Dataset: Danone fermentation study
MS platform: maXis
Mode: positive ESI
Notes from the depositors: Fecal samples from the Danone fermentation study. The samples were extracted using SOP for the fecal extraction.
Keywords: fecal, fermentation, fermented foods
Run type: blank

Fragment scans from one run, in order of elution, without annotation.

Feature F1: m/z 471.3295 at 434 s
| MZ | Abundance |
| ----- | ----- |
| 164.929 | 100 |
| 252.049 | 58 |
| 336.837 | 44 |
| 363.164 | 49 |
| 423.322 | 51 |
| 424.816 | 49 |
| 447.955 | 79 |
| 468.537 | 65 |
| 469.330 | 56 |
| 471.328 | 999 |

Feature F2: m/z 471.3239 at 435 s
| MZ | Abundance |
| ----- | ----- |
| 138.957 | 66 |
| 226.001 | 85 |
| 249.114 | 69 |
| 267.093 | 58 |
| 307.108 | 82 |
| 336.972 | 55 |
| 406.807 | 74 |
| 445.278 | 60 |
| 468.540 | 135 |
| 471.329 | 999 |

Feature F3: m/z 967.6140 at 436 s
| MZ | Abundance |
| ----- | ----- |
| 139.073 | 63 |
| 337.087 | 79 |
| 365.145 | 82 |
| 536.031 | 77 |
| 808.185 | 72 |
| 921.620 | 226 |
| 922.659 | 79 |
| 935.270 | 79 |
| 963.670 | 128 |
| 967.618 | 999 |

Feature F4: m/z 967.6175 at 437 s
| MZ | Abundance |
| ----- | ----- |
| 250.910 | 54 |
| 338.087 | 42 |
| 572.815 | 46 |
| 620.826 | 42 |
| 805.539 | 42 |
| 921.611 | 59 |
| 962.676 | 44 |
| 963.664 | 102 |
| 964.669 | 66 |
| 967.625 | 999 |

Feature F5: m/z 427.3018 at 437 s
| MZ | Abundance |
| ----- | ----- |
| 81.070 | 48 |
| 213.155 | 52 |
| 229.905 | 60 |
| 333.251 | 68 |
| 345.029 | 54 |
| 365.134 | 48 |
| 408.287 | 46 |
| 425.223 | 54 |
| 425.285 | 104 |
| 427.302 | 999 |

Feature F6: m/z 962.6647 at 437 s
| MZ | Abundance |
| ----- | ----- |
| 87.042 | 999 |
| 130.052 | 231 |
| 135.004 | 231 |
| 145.084 | 380 |
| 215.949 | 246 |
| 337.112 | 231 |
| 439.184 | 216 |
| 457.174 | 216 |
| 921.601 | 253 |
| 962.658 | 768 |

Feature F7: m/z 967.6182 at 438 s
| MZ | Abundance |
| ----- | ----- |
| 87.041 | 35 |
| 233.147 | 27 |
| 337.105 | 39 |
| 571.013 | 31 |
| 921.624 | 75 |
| 922.627 | 69 |
| 963.689 | 48 |
| 964.247 | 28 |
| 965.959 | 32 |
| 967.616 | 999 |

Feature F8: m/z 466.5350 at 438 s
| MZ | Abundance |
| ----- | ----- |
| 121.104 | 46 |
| 204.041 | 47 |
| 212.235 | 44 |
| 246.834 | 50 |
| 254.142 | 42 |
| 298.064 | 47 |
| 441.807 | 49 |
| 456.145 | 44 |
| 464.284 | 50 |
| 466.534 | 999 |

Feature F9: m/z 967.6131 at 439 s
| MZ | Abundance |
| ----- | ----- |
| 87.041 | 44 |
| 101.096 | 40 |
| 216.983 | 38 |
| 337.103 | 67 |
| 679.960 | 41 |
| 921.622 | 121 |
| 939.280 | 48 |
| 948.321 | 44 |
| 963.663 | 118 |
| 967.622 | 999 |

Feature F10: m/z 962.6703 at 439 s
| MZ | Abundance |
| ----- | ----- |
| 87.042 | 299 |
| 145.093 | 212 |
| 268.264 | 161 |
| 573.376 | 184 |
| 574.274 | 178 |
| 585.410 | 195 |
| 605.780 | 258 |
| 895.643 | 166 |
| 922.609 | 207 |
| 962.663 | 999 |

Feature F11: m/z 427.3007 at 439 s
| MZ | Abundance |
| ----- | ----- |
| 121.028 | 60 |
| 192.111 | 62 |
| 264.859 | 57 |
| 285.869 | 76 |
| 305.126 | 67 |
| 319.299 | 55 |
| 382.770 | 84 |
| 384.798 | 57 |
| 411.282 | 62 |
| 427.301 | 999 |

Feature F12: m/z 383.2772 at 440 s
| MZ | Abundance |
| ----- | ----- |
| 164.925 | 38 |
| 167.033 | 44 |
| 193.076 | 40 |
| 284.878 | 130 |
| 331.273 | 52 |
| 357.075 | 42 |
| 365.328 | 38 |
| 381.143 | 67 |
| 381.299 | 52 |
| 383.276 | 999 |

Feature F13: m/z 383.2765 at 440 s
| MZ | Abundance |
| ----- | ----- |
| 164.924 | 127 |
| 177.180 | 77 |
| 189.006 | 59 |
| 266.856 | 61 |
| 273.193 | 50 |
| 287.300 | 55 |
| 380.051 | 79 |
| 381.335 | 55 |
| 381.382 | 105 |
| 383.276 | 999 |

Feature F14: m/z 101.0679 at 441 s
| MZ | Abundance |
| ----- | ----- |
| 100.074 | 160 |
| 101.071 | 999 |
| 101.115 | 148 |

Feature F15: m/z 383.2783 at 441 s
| MZ | Abundance |
| ----- | ----- |
| 184.951 | 75 |
| 261.113 | 55 |
| 266.878 | 58 |
| 300.229 | 55 |
| 306.875 | 80 |
| 321.318 | 63 |
| 381.136 | 90 |
| 381.276 | 70 |
| 381.333 | 65 |
| 383.276 | 999 |

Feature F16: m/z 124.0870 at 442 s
| MZ | Abundance |
| ----- | ----- |
| 123.090 | 331 |
| 123.114 | 55 |
| 124.037 | 218 |
| 124.086 | 999 |

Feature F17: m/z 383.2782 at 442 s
| MZ | Abundance |
| ----- | ----- |
| 125.085 | 65 |
| 128.110 | 56 |
| 182.087 | 53 |
| 267.261 | 65 |
| 271.175 | 53 |
| 284.886 | 74 |
| 301.875 | 84 |
| 302.983 | 93 |
| 343.012 | 56 |
| 383.280 | 999 |

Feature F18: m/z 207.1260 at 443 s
| MZ | Abundance |
| ----- | ----- |
| 83.058 | 45 |
| 124.087 | 61 |
| 147.090 | 30 |
| 148.084 | 81 |
| 148.960 | 35 |
| 149.086 | 25 |
| 165.112 | 543 |
| 166.097 | 130 |
| 188.017 | 25 |
| 207.123 | 999 |

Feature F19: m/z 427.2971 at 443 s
| MZ | Abundance |
| ----- | ----- |
| 123.114 | 58 |
| 160.986 | 67 |
| 268.830 | 39 |
| 300.852 | 57 |
| 368.835 | 48 |
| 383.967 | 42 |
| 424.494 | 41 |
| 425.206 | 42 |
| 425.295 | 90 |
| 427.301 | 999 |

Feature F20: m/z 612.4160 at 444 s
| MZ | Abundance |
| ----- | ----- |
| 87.077 | 95 |
| 89.058 | 99 |
| 186.946 | 88 |
| 233.173 | 105 |
| 273.190 | 102 |
| 337.107 | 173 |
| 414.970 | 102 |
| 477.287 | 105 |
| 540.160 | 102 |
| 612.413 | 999 |

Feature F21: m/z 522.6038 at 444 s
| MZ | Abundance |
| ----- | ----- |
| 149.056 | 105 |
| 200.144 | 88 |
| 329.140 | 95 |
| 337.105 | 88 |
| 357.204 | 132 |
| 429.097 | 81 |
| 490.286 | 88 |
| 506.132 | 81 |
| 520.601 | 84 |
| 522.596 | 999 |

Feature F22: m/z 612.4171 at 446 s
| MZ | Abundance |
| ----- | ----- |
| 122.062 | 100 |
| 164.928 | 112 |
| 175.132 | 150 |
| 267.124 | 159 |
| 273.191 | 139 |
| 310.312 | 88 |
| 337.106 | 292 |
| 563.454 | 94 |
| 610.435 | 106 |
| 612.415 | 999 |

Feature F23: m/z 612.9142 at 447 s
| MZ | Abundance |
| ----- | ----- |
| 117.091 | 328 |
| 215.150 | 141 |
| 224.144 | 144 |
| 273.174 | 115 |
| 337.109 | 188 |
| 387.967 | 112 |
| 609.939 | 198 |
| 610.437 | 198 |
| 611.385 | 198 |
| 612.908 | 999 |

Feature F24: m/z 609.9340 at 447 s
| MZ | Abundance |
| ----- | ----- |
| 117.086 | 999 |
| 173.116 | 338 |
| 186.124 | 419 |
| 337.077 | 459 |
| 423.229 | 446 |
| 426.826 | 338 |
| 494.754 | 580 |
| 601.433 | 446 |
| 607.580 | 391 |
| 609.926 | 472 |

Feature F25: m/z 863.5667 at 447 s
| MZ | Abundance |
| ----- | ----- |
| 168.063 | 108 |
| 207.156 | 105 |
| 242.287 | 114 |
| 262.911 | 92 |
| 365.133 | 102 |
| 420.777 | 96 |
| 668.861 | 108 |
| 761.525 | 102 |
| 775.529 | 92 |
| 863.562 | 999 |

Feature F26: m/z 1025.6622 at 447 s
| MZ | Abundance |
| ----- | ----- |
| 244.867 | 50 |
| 267.742 | 56 |
| 287.150 | 50 |
| 631.414 | 52 |
| 648.175 | 77 |
| 979.659 | 86 |
| 1020.696 | 52 |
| 1021.718 | 161 |
| 1022.705 | 103 |
| 1025.658 | 999 |

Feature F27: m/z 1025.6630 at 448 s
| MZ | Abundance |
| ----- | ----- |
| 87.041 | 61 |
| 337.107 | 33 |
| 446.791 | 44 |
| 517.071 | 43 |
| 811.493 | 38 |
| 979.684 | 65 |
| 980.661 | 38 |
| 1021.698 | 86 |
| 1022.733 | 49 |
| 1025.660 | 999 |

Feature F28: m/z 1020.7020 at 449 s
| MZ | Abundance |
| ----- | ----- |
| 87.041 | 848 |
| 207.208 | 293 |
| 337.115 | 535 |
| 366.115 | 293 |
| 531.324 | 303 |
| 905.288 | 303 |
| 925.199 | 293 |
| 947.809 | 424 |
| 979.650 | 333 |
| 1020.702 | 999 |

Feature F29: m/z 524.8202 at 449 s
| MZ | Abundance |
| ----- | ----- |
| 87.043 | 202 |
| 200.127 | 87 |
| 315.126 | 78 |
| 337.100 | 90 |
| 481.419 | 84 |
| 492.931 | 117 |
| 501.859 | 105 |
| 521.354 | 90 |
| 522.598 | 999 |
| 524.821 | 541 |

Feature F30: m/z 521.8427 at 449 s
| MZ | Abundance |
| ----- | ----- |
| 87.042 | 658 |
| 90.067 | 658 |
| 107.084 | 682 |
| 124.936 | 658 |
| 226.123 | 609 |
| 235.131 | 877 |
| 252.227 | 560 |
| 270.315 | 999 |
| 309.252 | 560 |
| 318.749 | 658 |

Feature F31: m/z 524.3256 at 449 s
| MZ | Abundance |
| ----- | ----- |
| 87.041 | 127 |
| 91.980 | 55 |
| 186.125 | 60 |
| 222.155 | 55 |
| 374.335 | 49 |
| 407.816 | 62 |
| 507.341 | 78 |
| 522.527 | 149 |
| 522.595 | 999 |
| 524.322 | 460 |

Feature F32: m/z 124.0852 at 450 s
| MZ | Abundance |
| ----- | ----- |
| 80.930 | 50 |
| 95.066 | 123 |
| 124.086 | 999 |

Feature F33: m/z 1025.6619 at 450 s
| MZ | Abundance |
| ----- | ----- |
| 87.043 | 112 |
| 226.121 | 56 |
| 337.100 | 68 |
| 467.277 | 76 |
| 659.456 | 61 |
| 980.641 | 81 |
| 1021.694 | 137 |
| 1022.661 | 61 |
| 1023.195 | 61 |
| 1025.657 | 999 |

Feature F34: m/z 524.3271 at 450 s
| MZ | Abundance |
| ----- | ----- |
| 159.063 | 102 |
| 251.144 | 115 |
| 477.022 | 74 |
| 496.936 | 90 |
| 504.508 | 77 |
| 521.504 | 80 |
| 521.567 | 86 |
| 521.624 | 109 |
| 522.596 | 999 |
| 524.322 | 657 |

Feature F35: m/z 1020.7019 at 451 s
| MZ | Abundance |
| ----- | ----- |
| 87.044 | 999 |
| 181.220 | 283 |
| 203.133 | 358 |
| 261.166 | 537 |
| 285.243 | 358 |
| 565.343 | 273 |
| 979.621 | 302 |
| 979.672 | 273 |
| 1018.702 | 575 |
| 1020.716 | 980 |

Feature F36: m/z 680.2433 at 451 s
| MZ | Abundance |
| ----- | ----- |
| 337.104 | 510 |
| 338.105 | 116 |
| 365.134 | 999 |
| 366.136 | 122 |
| 677.407 | 52 |

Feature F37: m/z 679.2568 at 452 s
| MZ | Abundance |
| ----- | ----- |
| 337.104 | 418 |
| 338.102 | 82 |
| 365.136 | 999 |
| 366.139 | 208 |
| 677.409 | 52 |

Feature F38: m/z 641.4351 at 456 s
| MZ | Abundance |
| ----- | ----- |
| 117.094 | 93 |
| 141.086 | 58 |
| 287.190 | 74 |
| 304.818 | 64 |
| 337.095 | 64 |
| 357.277 | 84 |
| 365.133 | 87 |
| 580.648 | 74 |
| 639.612 | 84 |
| 641.438 | 999 |

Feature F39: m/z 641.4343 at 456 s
| MZ | Abundance |
| ----- | ----- |
| 117.088 | 149 |
| 175.139 | 94 |
| 215.141 | 106 |
| 244.171 | 85 |
| 273.186 | 56 |
| 344.842 | 59 |
| 357.280 | 59 |
| 360.259 | 55 |
| 638.957 | 93 |
| 641.434 | 999 |

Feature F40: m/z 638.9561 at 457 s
| MZ | Abundance |
| ----- | ----- |
| 215.127 | 592 |
| 215.145 | 629 |
| 262.168 | 592 |
| 302.205 | 555 |
| 302.706 | 555 |
| 337.105 | 999 |
| 357.286 | 833 |
| 447.287 | 537 |
| 487.320 | 999 |
| 545.382 | 684 |

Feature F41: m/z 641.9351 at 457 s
| MZ | Abundance |
| ----- | ----- |
| 117.089 | 132 |
| 118.092 | 66 |
| 175.158 | 64 |
| 213.965 | 88 |
| 215.145 | 92 |
| 244.165 | 82 |
| 630.451 | 156 |
| 638.935 | 84 |
| 639.462 | 169 |
| 641.943 | 999 |

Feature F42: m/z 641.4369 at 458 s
| MZ | Abundance |
| ----- | ----- |
| 117.074 | 50 |
| 164.929 | 54 |
| 184.077 | 47 |
| 215.141 | 57 |
| 261.125 | 44 |
| 357.292 | 55 |
| 432.208 | 71 |
| 467.276 | 61 |
| 638.234 | 49 |
| 641.439 | 999 |

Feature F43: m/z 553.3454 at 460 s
| MZ | Abundance |
| ----- | ----- |
| 81.029 | 75 |
| 87.044 | 170 |
| 200.121 | 117 |
| 287.683 | 90 |
| 337.100 | 197 |
| 355.067 | 86 |
| 509.419 | 97 |
| 550.628 | 436 |
| 551.630 | 254 |
| 553.348 | 999 |

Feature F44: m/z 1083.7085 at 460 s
| MZ | Abundance |
| ----- | ----- |
| 203.127 | 96 |
| 369.296 | 62 |
| 371.237 | 68 |
| 682.912 | 62 |
| 1037.721 | 112 |
| 1038.691 | 57 |
| 1079.749 | 166 |
| 1079.820 | 84 |
| 1080.729 | 62 |
| 1083.701 | 999 |

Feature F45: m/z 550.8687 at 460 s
| MZ | Abundance |
| ----- | ----- |
| 81.032 | 484 |
| 87.041 | 999 |
| 117.088 | 363 |
| 204.933 | 363 |
| 229.142 | 727 |
| 258.170 | 343 |
| 335.017 | 373 |
| 337.109 | 545 |
| 494.276 | 383 |
| 527.987 | 444 |

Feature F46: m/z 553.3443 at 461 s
| MZ | Abundance |
| ----- | ----- |
| 87.041 | 298 |
| 142.949 | 136 |
| 298.346 | 112 |
| 327.189 | 109 |
| 337.101 | 585 |
| 550.631 | 718 |
| 550.862 | 162 |
| 551.503 | 136 |
| 551.634 | 318 |
| 553.343 | 999 |

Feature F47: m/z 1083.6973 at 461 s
| MZ | Abundance |
| ----- | ----- |
| 87.042 | 46 |
| 203.129 | 54 |
| 261.179 | 52 |
| 337.106 | 59 |
| 345.077 | 57 |
| 738.955 | 59 |
| 1037.683 | 76 |
| 1079.748 | 76 |
| 1080.779 | 83 |
| 1083.700 | 999 |

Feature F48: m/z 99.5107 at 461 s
| MZ | Abundance |
| ----- | ----- |
| 88.001 | 999 |
| 89.000 | 413 |
| 94.943 | 266 |
| 97.008 | 946 |

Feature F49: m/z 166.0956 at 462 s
| MZ | Abundance |
| ----- | ----- |
| 84.042 | 67 |
| 124.087 | 188 |
| 125.072 | 64 |
| 125.090 | 76 |
| 166.095 | 999 |

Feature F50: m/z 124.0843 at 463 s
| MZ | Abundance |
| ----- | ----- |
| 101.949 | 30 |
| 116.971 | 62 |
| 124.086 | 999 |

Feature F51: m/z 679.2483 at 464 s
| MZ | Abundance |
| ----- | ----- |
| 337.106 | 641 |
| 338.107 | 120 |
| 365.137 | 999 |
| 366.139 | 389 |
| 367.142 | 48 |
| 677.413 | 41 |

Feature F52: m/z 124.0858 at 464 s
| MZ | Abundance |
| ----- | ----- |
| 92.949 | 55 |
| 124.086 | 999 |

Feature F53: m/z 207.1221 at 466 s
| MZ | Abundance |
| ----- | ----- |
| 83.059 | 69 |
| 84.041 | 52 |
| 85.064 | 37 |
| 124.055 | 42 |
| 148.090 | 151 |
| 149.069 | 32 |
| 149.091 | 49 |
| 165.113 | 191 |
| 166.098 | 208 |
| 207.124 | 999 |

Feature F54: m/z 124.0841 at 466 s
| MZ | Abundance |
| ----- | ----- |
| 79.054 | 52 |
| 101.945 | 43 |
| 116.962 | 32 |
| 124.085 | 999 |

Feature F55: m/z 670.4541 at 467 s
| MZ | Abundance |
| ----- | ----- |
| 87.049 | 84 |
| 183.078 | 57 |
| 186.123 | 74 |
| 215.146 | 104 |
| 337.108 | 72 |
| 554.264 | 59 |
| 571.059 | 57 |
| 624.379 | 66 |
| 668.482 | 66 |
| 670.455 | 999 |

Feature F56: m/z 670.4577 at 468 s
| MZ | Abundance |
| ----- | ----- |
| 117.093 | 81 |
| 186.121 | 78 |
| 273.189 | 108 |
| 302.211 | 82 |
| 337.101 | 62 |
| 641.454 | 81 |
| 667.964 | 87 |
| 668.483 | 106 |
| 668.927 | 65 |
| 670.456 | 999 |

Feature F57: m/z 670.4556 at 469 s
| MZ | Abundance |
| ----- | ----- |
| 117.089 | 78 |
| 186.127 | 36 |
| 247.192 | 33 |
| 273.190 | 41 |
| 407.165 | 31 |
| 487.319 | 33 |
| 659.466 | 39 |
| 667.980 | 103 |
| 668.488 | 126 |
| 670.456 | 999 |

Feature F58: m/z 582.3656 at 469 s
| MZ | Abundance |
| ----- | ----- |
| 87.043 | 220 |
| 88.047 | 51 |
| 200.118 | 56 |
| 213.113 | 36 |
| 229.149 | 46 |
| 261.172 | 42 |
| 345.234 | 46 |
| 579.891 | 120 |
| 580.412 | 62 |
| 582.368 | 999 |

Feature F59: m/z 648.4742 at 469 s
| MZ | Abundance |
| ----- | ----- |
| 117.089 | 115 |
| 175.130 | 42 |
| 233.173 | 80 |
| 337.104 | 999 |
| 338.107 | 151 |

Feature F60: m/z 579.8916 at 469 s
| MZ | Abundance |
| ----- | ----- |
| 81.031 | 254 |
| 87.043 | 999 |
| 88.044 | 500 |
| 118.084 | 285 |
| 229.143 | 539 |
| 338.107 | 270 |
| 451.040 | 230 |
| 559.287 | 246 |
| 559.354 | 254 |
| 579.892 | 507 |

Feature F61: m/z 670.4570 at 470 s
| MZ | Abundance |
| ----- | ----- |
| 117.089 | 45 |
| 157.122 | 23 |
| 186.124 | 32 |
| 233.173 | 63 |
| 273.182 | 37 |
| 525.871 | 26 |
| 660.464 | 33 |
| 667.974 | 87 |
| 668.475 | 109 |
| 670.458 | 999 |

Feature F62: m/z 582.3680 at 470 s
| MZ | Abundance |
| ----- | ----- |
| 81.029 | 73 |
| 87.042 | 321 |
| 200.120 | 69 |
| 244.881 | 52 |
| 365.130 | 70 |
| 515.348 | 47 |
| 559.365 | 102 |
| 579.885 | 165 |
| 580.389 | 147 |
| 582.368 | 999 |

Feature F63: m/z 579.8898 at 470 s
| MZ | Abundance |
| ----- | ----- |
| 87.042 | 999 |
| 200.105 | 207 |
| 233.175 | 179 |
| 311.305 | 165 |
| 406.794 | 179 |
| 533.323 | 174 |
| 559.366 | 212 |
| 559.873 | 217 |
| 577.410 | 165 |
| 579.887 | 641 |

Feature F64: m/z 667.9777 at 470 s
| MZ | Abundance |
| ----- | ----- |
| 117.089 | 999 |
| 175.134 | 432 |
| 186.122 | 745 |
| 189.117 | 279 |
| 215.146 | 576 |
| 293.703 | 262 |
| 337.103 | 271 |
| 374.315 | 279 |
| 445.268 | 245 |
| 667.981 | 626 |

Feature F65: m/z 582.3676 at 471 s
| MZ | Abundance |
| ----- | ----- |
| 87.042 | 232 |
| 145.087 | 38 |
| 172.921 | 36 |
| 200.121 | 116 |
| 282.233 | 38 |
| 337.104 | 46 |
| 345.221 | 36 |
| 579.894 | 146 |
| 580.388 | 52 |
| 582.366 | 999 |

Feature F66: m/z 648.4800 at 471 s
| MZ | Abundance |
| ----- | ----- |
| 117.090 | 108 |
| 175.133 | 62 |
| 233.175 | 57 |
| 337.057 | 67 |
| 337.104 | 999 |
| 338.110 | 108 |

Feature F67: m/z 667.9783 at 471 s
| MZ | Abundance |
| ----- | ----- |
| 87.044 | 257 |
| 117.090 | 573 |
| 175.140 | 263 |
| 186.124 | 999 |
| 337.113 | 245 |
| 360.273 | 245 |
| 581.409 | 199 |
| 630.923 | 216 |
| 659.472 | 391 |
| 666.427 | 216 |

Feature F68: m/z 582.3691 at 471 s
| MZ | Abundance |
| ----- | ----- |
| 81.030 | 52 |
| 87.043 | 287 |
| 117.090 | 65 |
| 200.122 | 47 |
| 226.119 | 51 |
| 229.104 | 49 |
| 566.498 | 52 |
| 579.890 | 115 |
| 580.391 | 105 |
| 582.365 | 999 |

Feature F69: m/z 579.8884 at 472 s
| MZ | Abundance |
| ----- | ----- |
| 81.028 | 521 |
| 87.043 | 999 |
| 104.104 | 308 |
| 200.117 | 574 |
| 233.177 | 330 |
| 337.103 | 776 |
| 526.750 | 340 |
| 559.866 | 542 |
| 565.326 | 372 |
| 571.515 | 330 |

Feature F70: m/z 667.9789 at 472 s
| MZ | Abundance |
| ----- | ----- |
| 81.031 | 389 |
| 117.089 | 999 |
| 157.087 | 415 |
| 216.145 | 519 |
| 233.182 | 739 |
| 244.170 | 363 |
| 273.185 | 389 |
| 328.747 | 428 |
| 659.962 | 376 |
| 661.435 | 441 |

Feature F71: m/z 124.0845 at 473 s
| MZ | Abundance |
| ----- | ----- |
| 83.060 | 79 |
| 115.963 | 35 |
| 124.086 | 999 |

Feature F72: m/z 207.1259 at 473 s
| MZ | Abundance |
| ----- | ----- |
| 83.058 | 37 |
| 84.045 | 44 |
| 124.082 | 34 |
| 148.087 | 198 |
| 150.066 | 44 |
| 165.114 | 535 |
| 166.098 | 103 |
| 166.125 | 60 |
| 178.042 | 52 |
| 207.124 | 999 |

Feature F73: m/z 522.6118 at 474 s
| MZ | Abundance |
| ----- | ----- |
| 101.068 | 548 |
| 208.209 | 450 |
| 267.899 | 470 |
| 270.316 | 803 |
| 371.160 | 548 |
| 375.879 | 470 |
| 395.163 | 450 |
| 457.207 | 450 |
| 479.294 | 431 |
| 520.578 | 999 |

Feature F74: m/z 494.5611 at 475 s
| MZ | Abundance |
| ----- | ----- |
| 131.091 | 23 |
| 198.121 | 18 |
| 206.829 | 20 |
| 265.166 | 19 |
| 268.313 | 17 |
| 315.046 | 20 |
| 324.038 | 17 |
| 343.799 | 31 |
| 435.091 | 28 |
| 494.564 | 999 |

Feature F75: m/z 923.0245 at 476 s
| MZ | Abundance |
| ----- | ----- |
| 247.935 | 157 |
| 321.928 | 214 |
| 543.964 | 90 |
| 545.952 | 93 |
| 565.963 | 168 |
| 677.974 | 534 |
| 678.980 | 93 |
| 789.986 | 472 |
| 790.997 | 108 |
| 923.013 | 999 |

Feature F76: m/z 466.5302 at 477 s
| MZ | Abundance |
| ----- | ----- |
| 149.054 | 17 |
| 170.000 | 20 |
| 209.011 | 17 |
| 230.243 | 16 |
| 233.221 | 18 |
| 270.308 | 17 |
| 297.840 | 18 |
| 437.236 | 27 |
| 442.052 | 18 |
| 466.534 | 999 |

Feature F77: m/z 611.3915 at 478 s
| MZ | Abundance |
| ----- | ----- |
| 87.041 | 196 |
| 159.132 | 58 |
| 229.123 | 62 |
| 372.236 | 57 |
| 588.386 | 70 |
| 589.362 | 62 |
| 591.153 | 57 |
| 608.907 | 251 |
| 609.416 | 115 |
| 611.390 | 999 |

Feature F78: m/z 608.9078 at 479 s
| MZ | Abundance |
| ----- | ----- |
| 87.027 | 134 |
| 87.043 | 762 |
| 200.122 | 223 |
| 203.128 | 364 |
| 261.148 | 141 |
| 342.747 | 144 |
| 404.281 | 179 |
| 533.350 | 137 |
| 606.422 | 258 |
| 608.914 | 999 |

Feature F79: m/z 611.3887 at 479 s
| MZ | Abundance |
| ----- | ----- |
| 81.031 | 121 |
| 87.042 | 175 |
| 203.127 | 67 |
| 229.142 | 66 |
| 257.223 | 35 |
| 258.164 | 47 |
| 588.395 | 38 |
| 608.919 | 127 |
| 609.413 | 161 |
| 611.387 | 999 |

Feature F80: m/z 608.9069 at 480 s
| MZ | Abundance |
| ----- | ----- |
| 87.043 | 999 |
| 108.084 | 173 |
| 115.079 | 201 |
| 365.073 | 136 |
| 365.131 | 144 |
| 494.403 | 181 |
| 606.439 | 210 |
| 606.936 | 160 |
| 607.400 | 160 |
| 608.909 | 699 |

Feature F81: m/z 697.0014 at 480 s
| MZ | Abundance |
| ----- | ----- |
| 81.030 | 284 |
| 117.089 | 831 |
| 175.133 | 999 |
| 176.134 | 239 |
| 186.116 | 226 |
| 244.167 | 309 |
| 273.183 | 277 |
| 302.704 | 264 |
| 337.113 | 271 |
| 697.001 | 831 |

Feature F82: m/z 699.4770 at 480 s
| MZ | Abundance |
| ----- | ----- |
| 117.089 | 129 |
| 175.136 | 41 |
| 186.122 | 52 |
| 233.174 | 52 |
| 244.156 | 37 |
| 302.205 | 44 |
| 337.100 | 78 |
| 697.005 | 146 |
| 697.506 | 98 |
| 699.478 | 999 |

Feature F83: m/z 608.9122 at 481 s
| MZ | Abundance |
| ----- | ----- |
| 87.042 | 999 |
| 115.084 | 104 |
| 117.084 | 107 |
| 200.121 | 161 |
| 229.131 | 218 |
| 258.167 | 134 |
| 588.877 | 170 |
| 589.385 | 152 |
| 606.442 | 188 |
| 608.914 | 385 |

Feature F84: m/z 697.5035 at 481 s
| MZ | Abundance |
| ----- | ----- |
| 117.090 | 999 |
| 118.091 | 396 |
| 186.124 | 493 |
| 244.166 | 409 |
| 291.219 | 285 |
| 313.196 | 259 |
| 331.225 | 376 |
| 337.103 | 791 |
| 686.012 | 415 |
| 697.499 | 824 |

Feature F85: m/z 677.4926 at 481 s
| MZ | Abundance |
| ----- | ----- |
| 117.089 | 198 |
| 175.132 | 186 |
| 233.176 | 93 |
| 337.071 | 72 |
| 337.104 | 537 |
| 338.114 | 71 |
| 365.136 | 999 |
| 366.142 | 140 |

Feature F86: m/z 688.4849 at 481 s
| MZ | Abundance |
| ----- | ----- |
| 117.089 | 999 |
| 175.132 | 528 |
| 186.122 | 283 |
| 215.146 | 112 |
| 233.173 | 236 |
| 244.178 | 120 |
| 273.185 | 250 |
| 337.098 | 104 |
| 365.140 | 104 |
| 487.326 | 126 |

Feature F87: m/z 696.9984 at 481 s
| MZ | Abundance |
| ----- | ----- |
| 117.089 | 698 |
| 175.131 | 307 |
| 186.125 | 358 |
| 215.144 | 471 |
| 302.209 | 227 |
| 338.113 | 278 |
| 349.263 | 216 |
| 689.021 | 233 |
| 693.447 | 244 |
| 696.990 | 999 |

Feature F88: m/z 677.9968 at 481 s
| MZ | Abundance |
| ----- | ----- |
| 115.081 | 51 |
| 117.091 | 125 |
| 175.132 | 250 |
| 233.177 | 75 |
| 291.214 | 49 |
| 337.104 | 597 |
| 338.111 | 127 |
| 365.138 | 999 |
| 366.140 | 183 |
| 367.141 | 87 |

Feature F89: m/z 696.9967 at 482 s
| MZ | Abundance |
| ----- | ----- |
| 99.079 | 312 |
| 117.091 | 999 |
| 175.132 | 422 |
| 186.122 | 321 |
| 233.178 | 628 |
| 244.168 | 234 |
| 302.208 | 302 |
| 311.292 | 243 |
| 337.100 | 527 |
| 696.997 | 802 |

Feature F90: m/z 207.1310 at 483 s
| MZ | Abundance |
| ----- | ----- |
| 120.977 | 69 |
| 123.093 | 55 |
| 124.084 | 158 |
| 126.078 | 125 |
| 148.086 | 232 |
| 149.069 | 66 |
| 149.092 | 83 |
| 165.088 | 147 |
| 165.113 | 999 |
| 166.094 | 277 |

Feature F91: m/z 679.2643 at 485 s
| MZ | Abundance |
| ----- | ----- |
| 108.086 | 53 |
| 117.090 | 97 |
| 175.130 | 53 |
| 204.151 | 56 |
| 337.105 | 594 |
| 338.108 | 152 |
| 365.136 | 999 |
| 366.139 | 319 |
| 677.410 | 47 |

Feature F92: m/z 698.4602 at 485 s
| MZ | Abundance |
| ----- | ----- |
| 117.089 | 472 |
| 273.191 | 192 |
| 337.106 | 242 |
| 429.280 | 242 |
| 505.332 | 236 |
| 664.030 | 230 |
| 680.632 | 217 |
| 687.354 | 205 |
| 696.528 | 248 |
| 698.455 | 999 |

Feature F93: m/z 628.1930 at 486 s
| MZ | Abundance |
| ----- | ----- |
| 223.064 | 457 |
| 225.051 | 263 |
| 281.048 | 270 |
| 285.004 | 352 |
| 299.057 | 322 |
| 355.066 | 549 |
| 371.100 | 999 |
| 372.103 | 270 |
| 429.084 | 227 |
| 625.402 | 233 |

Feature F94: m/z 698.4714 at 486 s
| MZ | Abundance |
| ----- | ----- |
| 89.062 | 714 |
| 115.074 | 642 |
| 117.076 | 857 |
| 215.143 | 999 |
| 337.125 | 660 |
| 363.921 | 678 |
| 693.639 | 624 |
| 695.931 | 981 |
| 695.989 | 750 |
| 696.485 | 928 |

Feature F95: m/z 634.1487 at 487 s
| MZ | Abundance |
| ----- | ----- |
| 223.064 | 193 |
| 224.067 | 156 |
| 264.850 | 205 |
| 285.008 | 152 |
| 287.004 | 197 |
| 297.087 | 164 |
| 361.032 | 184 |
| 373.096 | 401 |
| 374.104 | 313 |
| 634.151 | 999 |

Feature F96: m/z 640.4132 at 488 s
| MZ | Abundance |
| ----- | ----- |
| 87.041 | 139 |
| 200.121 | 104 |
| 203.125 | 46 |
| 283.265 | 47 |
| 313.197 | 51 |
| 337.105 | 85 |
| 637.927 | 217 |
| 638.435 | 112 |
| 638.534 | 62 |
| 640.409 | 999 |

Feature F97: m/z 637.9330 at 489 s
| MZ | Abundance |
| ----- | ----- |
| 87.042 | 752 |
| 203.126 | 158 |
| 229.142 | 326 |
| 233.179 | 161 |
| 283.262 | 218 |
| 309.273 | 154 |
| 329.258 | 168 |
| 498.572 | 150 |
| 635.154 | 233 |
| 637.929 | 999 |

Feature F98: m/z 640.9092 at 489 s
| MZ | Abundance |
| ----- | ----- |
| 87.042 | 250 |
| 200.118 | 56 |
| 229.150 | 57 |
| 283.256 | 63 |
| 337.119 | 47 |
| 617.403 | 61 |
| 637.928 | 251 |
| 638.435 | 82 |
| 638.931 | 122 |
| 640.912 | 999 |

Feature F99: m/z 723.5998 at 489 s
| MZ | Abundance |
| ----- | ----- |
| 87.042 | 28 |
| 117.089 | 66 |
| 176.135 | 26 |
| 184.071 | 35 |
| 186.120 | 27 |
| 233.176 | 37 |
| 331.229 | 33 |
| 337.099 | 39 |
| 365.139 | 37 |
| 723.601 | 999 |

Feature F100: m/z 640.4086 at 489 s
| MZ | Abundance |
| ----- | ----- |
| 81.031 | 55 |
| 87.042 | 263 |
| 203.127 | 38 |
| 229.145 | 53 |
| 287.184 | 33 |
| 617.410 | 54 |
| 617.900 | 41 |
| 637.931 | 152 |
| 638.430 | 156 |
| 640.408 | 999 |
